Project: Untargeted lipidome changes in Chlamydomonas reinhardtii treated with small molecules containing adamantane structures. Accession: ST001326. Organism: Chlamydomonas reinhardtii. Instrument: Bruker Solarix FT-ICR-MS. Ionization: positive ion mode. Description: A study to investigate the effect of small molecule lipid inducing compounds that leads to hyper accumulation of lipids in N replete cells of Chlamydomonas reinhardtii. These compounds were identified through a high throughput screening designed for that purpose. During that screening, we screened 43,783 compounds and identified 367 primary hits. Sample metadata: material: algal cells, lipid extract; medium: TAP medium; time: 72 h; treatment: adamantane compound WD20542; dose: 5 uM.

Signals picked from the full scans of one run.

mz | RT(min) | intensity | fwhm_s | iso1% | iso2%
966.704 | 26.93 | 2.2e6 | 5 | - | -
447.368 | 26.93 | 2.2e6 | 18 | 60 | -
735.647 | 26.94 | 6.2e6 | 4 | - | -
880.665 | 26.94 | 4.9e6 | 10 | 64 | -
734.781 | 26.94 | 2.8e6 | 9 | - | -
735.753 | 26.94 | 2.3e6 | 5 | - | -
1496.130 | 26.94 | 1.8e6 | 8 | - | -
696.622 | 26.95 | 2.1e6 | 10 | 55 | -
792.505 | 26.96 | 6.7e6 | 28 | 54 | -
396.791 | 26.96 | 2.4e6 | 24 | - | -
434.329 | 26.97 | 8.1e6 | 15 | 61 | -
936.750 | 26.98 | 1.8e6 | 13 | - | -
447.335 | 26.99 | 4.9e6 | 15 | 62 | -
842.564 | 26.99 | 4.0e6 | 13 | 58 | -
880.688 | 26.99 | 3.2e6 | 7 | - | -
1924.115 | 26.99 | 2.9e6 | 27 | - | -
646.056 | 26.99 | 1.8e6 | 3 | - | -
894.575 | 27.00 | 8.3e6 | 17 | 62 | -
396.290 | 27.00 | 4.8e6 | 23 | - | -
421.324 | 27.00 | 2.7e6 | 11 | 55 | -
1689.985 | 27.00 | 2.5e6 | 21 | - | -
696.675 | 27.00 | 1.9e6 | 11 | 60 | -
842.500 | 27.00 | 1.9e6 | 19 | - | -
367.811 | 27.01 | 3.9e6 | 11 | 29 | -
929.597 | 27.01 | 3.7e6 | 22 | - | -
734.313 | 27.01 | 3.4e6 | 9 | - | -
1944.995 | 27.01 | 2.9e6 | 26 | - | -
183.656 | 27.01 | 2.4e6 | 3 | - | -
380.318 | 27.01 | 2.0e6 | 10 | 62 | -
734.352 | 27.03 | 6.5e6 | 9 | - | -
966.705 | 27.03 | 4.4e6 | 16 | 59 | -
928.428 | 27.03 | 3.0e6 | 36 | - | -
735.404 | 27.04 | 4.7e6 | 7 | - | -
183.646 | 27.05 | 6.0e6 | 7 | - | -
1000.687 | 27.05 | 1.9e6 | 7 | - | -
723.559 | 27.05 | 1.9e6 | 24 | - | -
734.268 | 27.05 | 1.9e6 | 11 | - | -
1928.218 | 27.06 | 4.3e6 | 33 | - | -
966.527 | 27.06 | 1.9e6 | 20 | 58 | -
748.570 | 27.07 | 2.2e6 | 33 | - | -
1936.557 | 27.08 | 5.7e6 | 26 | - | -
1932.375 | 27.08 | 5.1e6 | 33 | - | -
1139.095 | 27.08 | 2.4e6 | 13 | 87 | 43
1005.726 | 27.08 | 1.9e6 | 7 | - | -
1004.757 | 27.09 | 2.8e6 | 14 | 53 | -
722.557 | 27.10 | 3.2e6 | 24 | - | -
244.878 | 27.10 | 2.1e6 | 6 | - | -
183.650 | 27.10 | 1.9e6 | 5 | - | -
844.700 | 27.11 | 7.4e6 | 9 | - | -
1944.959 | 27.11 | 2.9e6 | 33 | - | -
734.711 | 27.11 | 2.1e6 | 3 | - | -
966.607 | 27.13 | 2.9e6 | 19 | - | -
871.468 | 27.14 | 4.9e6 | 56 | - | -
844.638 | 27.15 | 7.2e6 | 19 | 64 | -
645.990 | 27.15 | 2.9e6 | 10 | - | -
871.403 | 27.15 | 2.7e6 | 53 | - | -
645.525 | 27.15 | 2.2e6 | 12 | - | -
646.456 | 27.15 | 2.2e6 | 12 | - | -
244.848 | 27.16 | 2.0e6 | 9 | - | -
734.682 | 27.16 | 1.9e6 | 18 | - | -
244.865 | 27.16 | 1.8e6 | 9 | - | -
966.651 | 27.17 | 2.5e6 | 5 | - | -
722.525 | 27.17 | 2.5e6 | 17 | - | -
722.474 | 27.18 | 1.9e6 | 35 | 51 | -
792.578 | 27.19 | 5.5e6 | 4 | - | -
844.579 | 27.19 | 4.5e6 | 19 | 61 | -
845.691 | 27.19 | 4.1e6 | 6 | - | -
244.860 | 27.19 | 3.1e6 | 7 | - | -
1924.056 | 27.19 | 3.0e6 | 5 | - | -
422.331 | 27.19 | 2.3e6 | 19 | - | -
367.303 | 27.20 | 2.2e6 | 9 | - | -
820.626 | 27.20 | 2.0e6 | 11 | - | -
756.497 | 27.20 | 1.8e6 | 8 | - | -
1174.790 | 27.21 | 1.9e6 | 4 | - | -
1163.719 | 27.21 | 1.8e6 | 9 | 77 | -
844.689 | 27.23 | 7.5e6 | 13 | - | -
435.353 | 27.23 | 5.2e6 | 19 | - | -
870.525 | 27.23 | 4.6e6 | 31 | - | -
1064.862 | 27.23 | 3.6e6 | 14 | 83 | 37
710.525 | 27.23 | 2.5e6 | 8 | - | -
738.568 | 27.23 | 2.2e6 | 11 | - | -
722.552 | 27.24 | 2.1e6 | 11 | - | -
792.558 | 27.25 | 4.7e6 | 11 | - | -
1038.848 | 27.25 | 3.2e6 | 17 | 74 | 34
938.788 | 27.25 | 2.3e6 | 21 | 76 | -
740.676 | 27.25 | 2.3e6 | 15 | 69 | -
448.342 | 27.26 | 6.0e6 | 25 | 63 | -
435.369 | 27.26 | 3.3e6 | 19 | 52 | -
448.360 | 27.26 | 3.2e6 | 25 | 61 | -
1174.847 | 27.26 | 3.1e6 | 13 | 66 | 31
896.530 | 27.26 | 2.9e6 | 32 | 63 | -
1038.771 | 27.26 | 1.9e6 | 7 | 67 | -
911.753 | 27.26 | 1.8e6 | 18 | - | -
435.855 | 27.27 | 2.9e6 | 19 | - | -
740.643 | 27.27 | 2.3e6 | 13 | 61 | -
1200.861 | 27.27 | 2.0e6 | 12 | 74 | -
448.379 | 27.27 | 1.9e6 | 25 | 61 | -
818.604 | 27.27 | 1.8e6 | 9 | - | -
740.699 | 27.28 | 2.6e6 | 12 | 52 | -
1635.364 | 27.28 | 2.1e6 | 11 | 106 | -
738.582 | 27.28 | 1.8e6 | 26 | - | -
710.542 | 27.29 | 3.8e6 | 7 | - | -
1640.979 | 27.29 | 2.7e6 | 18 | - | -
722.580 | 27.29 | 2.5e6 | 37 | - | -
784.710 | 27.30 | 5.3e6 | 5 | 32 | -
1049.806 | 27.30 | 2.8e6 | 9 | - | -
1048.870 | 27.31 | 7.9e6 | 17 | 80 | 30
782.532 | 27.31 | 4.0e6 | 8 | - | -
845.692 | 27.31 | 3.4e6 | 5 | - | -
1048.751 | 27.33 | 3.1e6 | 17 | 81 | 42
1048.658 | 27.33 | 3.0e6 | 19 | 77 | 34
1641.864 | 27.33 | 1.8e6 | 12 | - | -
897.593 | 27.34 | 6.3e6 | 26 | - | -
1641.984 | 27.34 | 2.4e6 | 21 | - | -
711.560 | 27.34 | 1.9e6 | 9 | - | -
1022.655 | 27.34 | 1.9e6 | 16 | 79 | -
1023.743 | 27.34 | 1.8e6 | 15 | 52 | -
1022.858 | 27.35 | 4.5e6 | 18 | 72 | 31
1022.780 | 27.35 | 2.4e6 | 14 | - | -
763.544 | 27.35 | 2.0e6 | 5 | - | -
787.637 | 27.36 | 4.0e6 | 25 | - | -
846.704 | 27.37 | 6.2e6 | 9 | - | -
1022.739 | 27.37 | 2.0e6 | 17 | - | -
1642.995 | 27.38 | 4.2e6 | 19 | 92 | -
785.697 | 27.38 | 3.8e6 | 8 | - | -
724.704 | 27.39 | 3.0e6 | 12 | 52 | -
663.439 | 27.40 | 2.6e6 | 27 | - | -
1002.690 | 27.41 | 2.7e6 | 13 | 67 | -
1642.880 | 27.41 | 2.5e6 | 17 | 86 | 74
1661.378 | 27.41 | 2.1e6 | 15 | 103 | -
710.527 | 27.43 | 6.4e6 | 9 | - | -
763.556 | 27.43 | 3.3e6 | 6 | - | -
824.722 | 27.43 | 2.7e6 | 11 | - | -
851.737 | 27.43 | 2.3e6 | 12 | - | -
1457.863 | 27.44 | 2.5e6 | 47 | - | -
1549.182 | 27.45 | 2.8e6 | 7 | - | -
691.644 | 27.45 | 2.2e6 | 11 | 44 | -
368.290 | 27.46 | 4.2e6 | 11 | - | -
711.541 | 27.46 | 3.2e6 | 3 | - | -
709.631 | 27.46 | 2.8e6 | 25 | - | -
826.617 | 27.46 | 2.2e6 | 21 | 68 | -
1002.620 | 27.46 | 2.1e6 | 32 | - | -
1184.999 | 27.47 | 2.5e6 | 36 | - | -
871.549 | 27.48 | 4.8e6 | 13 | - | -
1456.861 | 27.48 | 3.4e6 | 47 | - | -
940.806 | 27.48 | 3.3e6 | 20 | 62 | -
1624.989 | 27.48 | 2.6e6 | 20 | 92 | -
913.771 | 27.48 | 2.4e6 | 24 | - | -
914.696 | 27.48 | 2.4e6 | 11 | - | -
880.674 | 27.48 | 2.2e6 | 17 | 68 | -
1457.778 | 27.48 | 2.0e6 | 5 | - | -
449.368 | 27.48 | 1.9e6 | 17 | - | -
880.592 | 27.48 | 1.8e6 | 16 | 62 | -
391.388 | 27.48 | 1.8e6 | 11 | - | -
898.603 | 27.49 | 6.4e6 | 25 | 61 | -
738.561 | 27.49 | 5.2e6 | 7 | - | -
1002.731 | 27.49 | 3.9e6 | 22 | - | -
800.625 | 27.49 | 2.4e6 | 15 | 60 | -
914.787 | 27.49 | 2.3e6 | 6 | 62 | -
913.681 | 27.49 | 2.1e6 | 23 | - | -
290.921 | 27.49 | 2.0e6 | 17 | 60 | -
846.594 | 27.50 | 6.9e6 | 19 | 56 | -
763.612 | 27.50 | 5.2e6 | 11 | - | -
423.339 | 27.50 | 4.2e6 | 17 | 56 | -
783.542 | 27.50 | 3.7e6 | 11 | - | -
872.470 | 27.50 | 2.9e6 | 59 | 44 | -
760.529 | 27.51 | 5.7e6 | 19 | 54 | -
748.556 | 27.51 | 4.3e6 | 8 | 48 | -
195.678 | 27.51 | 3.5e6 | 6 | - | -
774.610 | 27.51 | 3.4e6 | 26 | 48 | -
423.355 | 27.51 | 2.3e6 | 13 | 55 | -
391.307 | 27.51 | 2.2e6 | 12 | - | -
795.649 | 27.51 | 2.1e6 | 13 | - | -
899.677 | 27.52 | 7.4e6 | 19 | - | -
1639.187 | 27.52 | 2.5e6 | 3 | - | -
1003.733 | 27.52 | 2.3e6 | 36 | - | -
1640.285 | 27.52 | 2.1e6 | 8 | - | -
391.322 | 27.52 | 2.1e6 | 13 | - | -
847.727 | 27.54 | 7.7e6 | 6 | - | -
436.379 | 27.54 | 4.1e6 | 6 | 66 | -
1637.176 | 27.54 | 3.0e6 | 4 | - | -
846.536 | 27.54 | 2.4e6 | 17 | 59 | -
900.769 | 27.55 | 4.5e6 | 19 | - | -
449.350 | 27.55 | 3.7e6 | 17 | 59 | -
290.906 | 27.55 | 2.6e6 | 17 | 66 | -
1663.394 | 27.55 | 2.6e6 | 23 | - | -
940.710 | 27.55 | 2.2e6 | 22 | - | -
1727.409 | 27.55 | 2.1e6 | 13 | 101 | 80
1550.142 | 27.56 | 2.0e6 | 3 | - | -
1186.005 | 27.56 | 1.9e6 | 31 | - | -
826.560 | 27.56 | 1.9e6 | 24 | 48 | -
774.490 | 27.56 | 1.9e6 | 27 | 55 | -
748.569 | 27.57 | 6.1e6 | 25 | 55 | -
1936.509 | 27.57 | 5.7e6 | 13 | - | -
774.586 | 27.57 | 5.4e6 | 23 | 60 | -
748.596 | 27.57 | 4.3e6 | 29 | - | -
736.416 | 27.57 | 2.5e6 | 6 | - | -
748.484 | 27.57 | 2.4e6 | 27 | 51 | -
260.888 | 27.57 | 1.9e6 | 10 | - | -
391.854 | 27.58 | 7.9e6 | 3 | - | -
436.863 | 27.58 | 5.5e6 | 17 | - | -
381.303 | 27.58 | 2.1e6 | 9 | 44 | -
800.554 | 27.58 | 2.0e6 | 41 | 60 | -
1628.010 | 27.58 | 1.8e6 | 10 | - | -
1611.370 | 27.59 | 4.0e6 | 15 | 100 | 85
1637.108 | 27.59 | 3.4e6 | 3 | 108 | -
1664.400 | 27.59 | 2.7e6 | 21 | 75 | -
290.914 | 27.59 | 1.9e6 | 16 | 61 | -
261.240 | 27.60 | 2.2e6 | 4 | - | -
852.762 | 27.60 | 2.0e6 | 11 | - | -
1636.858 | 27.61 | 3.8e6 | 15 | 108 | 76
1288.238 | 27.61 | 3.1e6 | 19 | - | -
898.537 | 27.61 | 2.5e6 | 23 | 56 | -
775.547 | 27.61 | 2.0e6 | 27 | - | -
391.315 | 27.62 | 7.4e6 | 13 | - | -
392.356 | 27.62 | 3.4e6 | 6 | - | -
788.641 | 27.62 | 2.4e6 | 9 | - | -
1552.286 | 27.62 | 2.4e6 | 14 | 106 | 67
260.894 | 27.64 | 8.1e6 | 11 | - | -
195.674 | 27.64 | 7.5e6 | 15 | - | -
260.888 | 27.64 | 4.5e6 | 5 | - | -
823.599 | 27.64 | 2.6e6 | 19 | 54 | -
783.832 | 27.64 | 2.2e6 | 5 | - | -
391.376 | 27.65 | 7.8e6 | 11 | - | -
823.711 | 27.65 | 7.7e6 | 15 | 68 | -
823.658 | 27.65 | 5.7e6 | 15 | - | -
260.926 | 27.65 | 5.6e6 | 5 | - | -
847.716 | 27.65 | 4.3e6 | 5 | - | -
774.543 | 27.65 | 4.1e6 | 25 | - | -
1445.104 | 27.65 | 4.0e6 | 17 | - | -
260.914 | 27.65 | 3.6e6 | 12 | - | -
1637.083 | 27.65 | 3.5e6 | 5 | 105 | 75
1588.369 | 27.65 | 2.6e6 | 14 | 128 | 86
425.355 | 27.65 | 2.4e6 | 17 | 56 | -
825.736 | 27.65 | 2.0e6 | 20 | - | -
773.811 | 27.65 | 1.9e6 | 10 | 102 | -
1547.726 | 27.65 | 1.9e6 | 10 | 80 | -
1546.654 | 27.65 | 1.8e6 | 7 | - | -
1928.171 | 27.66 | 4.3e6 | 11 | - | -
773.691 | 27.66 | 3.9e6 | 11 | 105 | -
773.579 | 27.66 | 3.1e6 | 11 | 105 | -
1614.390 | 27.66 | 2.4e6 | 21 | - | -
1641.411 | 27.66 | 2.2e6 | 13 | - | -
801.603 | 27.66 | 2.0e6 | 33 | - | -
787.595 | 27.66 | 1.9e6 | 8 | - | -
735.429 | 27.66 | 1.9e6 | 37 | - | -
260.900 | 27.67 | 4.6e6 | 14 | 70 | -
930.611 | 27.67 | 3.9e6 | 18 | - | -
774.567 | 27.67 | 2.5e6 | 4 | - | -
195.679 | 27.68 | 5.1e6 | 13 | - | -
195.925 | 27.68 | 5.0e6 | 9 | - | -
783.476 | 27.68 | 4.5e6 | 7 | - | -
195.929 | 27.68 | 3.6e6 | 5 | - | -
1475.219 | 27.68 | 2.5e6 | 14 | - | -
261.249 | 27.68 | 2.2e6 | 8 | - | -
1932.333 | 27.69 | 5.0e6 | 11 | - | -
261.229 | 27.69 | 5.0e6 | 12 | - | -
391.817 | 27.69 | 4.8e6 | 11 | - | -
261.222 | 27.69 | 3.3e6 | 11 | - | -
1315.261 | 27.69 | 1.9e6 | 19 | - | -
825.714 | 27.69 | 1.9e6 | 9 | - | -
260.907 | 27.70 | 4.0e6 | 9 | - | -
1501.228 | 27.70 | 3.9e6 | 16 | 106 | 61
734.424 | 27.70 | 3.7e6 | 38 | - | -
825.683 | 27.70 | 2.0e6 | 19 | - | -
749.599 | 27.70 | 2.0e6 | 37 | - | -
748.534 | 27.71 | 4.6e6 | 21 | 58 | -
1940.704 | 27.71 | 4.6e6 | 13 | - | -
871.523 | 27.71 | 4.3e6 | 69 | - | -
783.451 | 27.71 | 3.2e6 | 10 | - | -
184.146 | 27.71 | 3.1e6 | 7 | - | -
800.598 | 27.74 | 3.5e6 | 36 | - | -
1476.214 | 27.74 | 2.7e6 | 14 | 55 | -
1642.437 | 27.74 | 1.8e6 | 14 | - | -
1645.017 | 27.75 | 5.2e6 | 13 | 89 | 57
392.355 | 27.75 | 3.2e6 | 5 | - | -
1641.397 | 27.75 | 3.0e6 | 7 | - | -
736.319 | 27.76 | 3.1e6 | 5 | 50 | -
1644.482 | 27.76 | 1.8e6 | 25 | 83 | -
368.247 | 27.77 | 1.8e6 | 3 | - | -
768.605 | 27.79 | 3.1e6 | 25 | 49 | -
254.195 | 27.79 | 2.7e6 | 84 | 44 | -
1144.868 | 27.79 | 2.0e6 | 7 | - | -
236.853 | 27.79 | 1.9e6 | 21 | 43 | -
437.353 | 27.80 | 5.4e6 | 13 | 54 | -
820.588 | 27.80 | 3.6e6 | 78 | - | -
260.904 | 27.80 | 3.4e6 | 5 | - | -
795.523 | 27.80 | 2.3e6 | 23 | - | -
900.617 | 27.80 | 2.2e6 | 36 | 66 | -
1936.547 | 27.81 | 5.6e6 | 5 | - | -
736.294 | 27.81 | 5.5e6 | 3 | 56 | -
794.649 | 27.81 | 4.7e6 | 25 | - | -
931.585 | 27.81 | 3.6e6 | 17 | 37 | -
437.382 | 27.81 | 3.4e6 | 14 | 51 | -
1627.006 | 27.81 | 3.4e6 | 18 | - | -
424.347 | 27.81 | 2.5e6 | 13 | 64 | -
737.775 | 27.81 | 2.0e6 | 4 | - | -
874.543 | 27.82 | 6.2e6 | 16 | 58 | -
820.632 | 27.82 | 4.8e6 | 62 | - | -
848.609 | 27.82 | 4.5e6 | 15 | 64 | -
437.371 | 27.82 | 3.4e6 | 14 | 58 | -
1924.070 | 27.82 | 2.9e6 | 6 | - | -
822.710 | 27.82 | 2.4e6 | 13 | - | -
768.570 | 27.84 | 3.0e6 | 23 | 49 | -
849.543 | 27.84 | 2.0e6 | 14 | - | -
762.798 | 27.84 | 1.8e6 | 3 | - | -
184.138 | 27.84 | 1.8e6 | 8 | - | -
424.365 | 27.84 | 1.8e6 | 12 | 57 | -
900.692 | 27.85 | 5.2e6 | 33 | 63 | -
1626.986 | 27.85 | 3.8e6 | 6 | 101 | -
1593.278 | 27.86 | 2.6e6 | 13 | 91 | -
381.805 | 27.87 | 4.4e6 | 12 | 25 | -
236.859 | 27.87 | 4.1e6 | 21 | 40 | -
736.233 | 27.87 | 3.5e6 | 7 | - | -
184.140 | 27.87 | 3.4e6 | 9 | - | -
848.540 | 27.87 | 3.2e6 | 14 | - | -
1567.270 | 27.87 | 1.9e6 | 13 | 95 | -
254.202 | 27.88 | 6.5e6 | 40 | 43 | -
368.232 | 27.88 | 5.9e6 | 30 | - | -
901.751 | 27.88 | 4.9e6 | 19 | - | -
254.208 | 27.88 | 3.3e6 | 53 | 43 | -
739.607 | 27.88 | 2.9e6 | 18 | - | -
1420.114 | 27.88 | 2.0e6 | 17 | - | -
190.653 | 27.88 | 2.0e6 | 53 | - | -
368.349 | 27.89 | 4.9e6 | 6 | - | -
355.257 | 27.89 | 3.3e6 | 25 | - | -
236.865 | 27.89 | 2.1e6 | 24 | 43 | -
900.747 | 27.91 | 7.8e6 | 26 | - | -
1629.961 | 27.91 | 1.8e6 | 7 | - | -
245.528 | 27.92 | 6.1e6 | 5 | - | -
1500.165 | 27.92 | 4.9e6 | 9 | - | -
368.254 | 27.92 | 4.9e6 | 3 | - | -
736.786 | 27.92 | 4.1e6 | 37 | - | -
821.620 | 27.92 | 3.9e6 | 11 | - | -
153.981 | 27.92 | 3.6e6 | 9 | - | -
190.649 | 27.92 | 2.7e6 | 47 | - | -
1421.117 | 27.92 | 1.9e6 | 20 | 52 | -
712.562 | 27.93 | 5.9e6 | 27 | - | -
1940.689 | 27.93 | 4.7e6 | 39 | - | -
764.442 | 27.93 | 3.8e6 | 41 | - | -
184.407 | 27.93 | 3.7e6 | 7 | - | -
737.854 | 27.93 | 2.2e6 | 5 | - | -
737.087 | 27.93 | 2.1e6 | 8 | - | -
382.299 | 27.93 | 1.9e6 | 58 | - | -
736.241 | 27.95 | 4.2e6 | 4 | - | -
736.744 | 27.96 | 6.7e6 | 45 | - | -
184.397 | 27.96 | 5.6e6 | 23 | - | -
1445.722 | 27.96 | 3.2e6 | 26 | 95 | 48
1146.874 | 27.97 | 1.8e6 | 3 | - | -
381.768 | 27.98 | 2.4e6 | 42 | - | -
1470.123 | 27.98 | 2.2e6 | 29 | 92 | -
1495.122 | 27.98 | 2.1e6 | 24 | - | -
737.864 | 27.98 | 2.0e6 | 3 | - | -
762.374 | 27.99 | 6.5e6 | 17 | 49 | -
710.374 | 27.99 | 3.5e6 | 9 | - | -
1471.924 | 28.00 | 7.4e6 | 31 | - | -
1473.934 | 28.00 | 4.3e6 | 27 | 34 | -
1498.937 | 28.00 | 2.9e6 | 25 | 51 | -
381.267 | 28.01 | 5.4e6 | 39 | - | -
381.316 | 28.01 | 3.0e6 | 37 | 46 | -
1449.139 | 28.01 | 2.7e6 | 26 | - | -
1445.919 | 28.01 | 2.4e6 | 21 | 98 | -
737.296 | 28.02 | 4.5e6 | 24 | 81 | -
737.242 | 28.02 | 4.4e6 | 17 | - | -
254.189 | 28.02 | 3.2e6 | 37 | - | -
737.188 | 28.02 | 3.0e6 | 16 | - | -
739.607 | 28.03 | 3.1e6 | 4 | - | -
184.170 | 28.03 | 2.7e6 | 5 | - | -
762.268 | 28.03 | 2.3e6 | 21 | - | -
738.402 | 28.05 | 3.7e6 | 17 | - | -
736.266 | 28.05 | 3.3e6 | 15 | 124 | -
1497.719 | 28.05 | 2.9e6 | 37 | 84 | -
1471.456 | 28.05 | 2.6e6 | 12 | 135 | 91
736.170 | 28.05 | 2.4e6 | 20 | - | -
184.413 | 28.05 | 2.2e6 | 33 | - | -
1472.926 | 28.06 | 7.1e6 | 30 | - | -
1500.169 | 28.06 | 5.3e6 | 26 | 46 | -
736.086 | 28.06 | 3.8e6 | 31 | - | -
759.555 | 28.06 | 3.2e6 | 67 | - | -
739.442 | 28.06 | 3.1e6 | 39 | - | -
1497.930 | 28.06 | 2.5e6 | 29 | - | -
1494.118 | 28.06 | 2.2e6 | 31 | - | -
736.994 | 28.06 | 1.9e6 | 14 | - | -
737.944 | 28.06 | 1.8e6 | 9 | - | -
737.049 | 28.07 | 2.0e6 | 12 | - | -
1932.318 | 28.08 | 5.1e6 | 39 | - | -
1655.959 | 28.08 | 2.3e6 | 21 | - | -
737.750 | 28.09 | 6.7e6 | 20 | - | -
737.133 | 28.09 | 1.9e6 | 24 | - | -
763.749 | 28.09 | 1.8e6 | 5 | - | -
245.853 | 28.10 | 5.6e6 | 41 | - | -
184.407 | 28.10 | 4.4e6 | 23 | - | -
1595.290 | 28.10 | 3.1e6 | 17 | - | -
762.857 | 28.10 | 2.0e6 | 8 | 63 | -
1924.021 | 28.11 | 3.0e6 | 39 | - | -
646.139 | 28.11 | 2.2e6 | 6 | - | -
646.607 | 28.11 | 1.8e6 | 7 | - | -
1004.846 | 28.12 | 7.0e6 | 13 | 75 | -
796.625 | 28.12 | 3.3e6 | 65 | - | -
369.265 | 28.12 | 2.6e6 | 40 | - | -
